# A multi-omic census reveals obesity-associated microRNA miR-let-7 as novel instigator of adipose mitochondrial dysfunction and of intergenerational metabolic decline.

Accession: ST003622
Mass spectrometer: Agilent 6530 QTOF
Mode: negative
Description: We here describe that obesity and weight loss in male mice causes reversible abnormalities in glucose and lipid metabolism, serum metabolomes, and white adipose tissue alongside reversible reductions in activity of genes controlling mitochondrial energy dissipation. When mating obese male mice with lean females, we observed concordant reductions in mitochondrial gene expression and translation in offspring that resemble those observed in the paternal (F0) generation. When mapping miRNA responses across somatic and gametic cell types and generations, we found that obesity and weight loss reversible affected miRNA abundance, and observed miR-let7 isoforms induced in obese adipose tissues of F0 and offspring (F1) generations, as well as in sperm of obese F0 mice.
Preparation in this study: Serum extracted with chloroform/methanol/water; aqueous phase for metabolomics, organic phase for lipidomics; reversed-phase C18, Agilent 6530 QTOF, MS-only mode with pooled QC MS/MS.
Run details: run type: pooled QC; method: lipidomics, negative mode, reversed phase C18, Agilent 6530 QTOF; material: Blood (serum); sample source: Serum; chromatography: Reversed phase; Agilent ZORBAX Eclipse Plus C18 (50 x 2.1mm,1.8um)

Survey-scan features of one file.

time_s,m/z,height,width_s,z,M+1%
253,887.617,4.4e3,6,1,61
255,965.536,3.7e3,6,-,-
255,861.541,2.9e3,10,1,29
256,883.534,5.6e4,6,1,50
257,745.502,4.7e3,5,1,52
258,747.564,6.9e3,6,1,49
258,143.992,2.7e3,61,-,-
258,465.307,3.7e3,14,-,-
259,1063.686,2.5e3,5,-,-
262,616.497,2.9e3,5,1,43
263,100.934,6.5e3,78,-,-
264,835.534,8.7e3,6,1,53
264,871.533,6.8e3,5,1,57
265,700.535,2.9e3,5,1,44
267,311.295,6.5e3,6,1,28
268,469.029,2.5e3,27,-,-
268,815.560,2.5e3,5,-,-
268,732.562,3.4e4,5,1,42
268,768.539,5.2e3,5,1,45
268,846.555,3.3e3,5,-,-
269,814.563,3.6e3,5,-,-
271,239.066,4.9e3,4,-,-
272,446.375,7.8e3,6,1,39
272,788.544,5.8e3,7,1,50
272,445.367,3.4e3,6,-,-
272,313.079,3.4e3,6,1,34
272,1426.840,2.7e3,5,1,82
272,305.023,1.0e4,204,1,11
273,387.026,4.9e3,84,-,-
273,463.012,2.9e3,81,-,-
274,337.311,5.8e3,5,-,-
274,519.368,3.7e3,5,1,37
274,748.523,2.6e3,6,-,-
275,171.028,7.2e3,8,-,-
275,761.581,6.7e4,7,1,47
275,925.587,3.0e3,5,1,55
275,843.584,7.8e3,7,1,54
275,201.036,3.3e3,25,-,-
276,687.544,2.3e3,5,1,52
276,1452.856,2.5e3,5,1,75
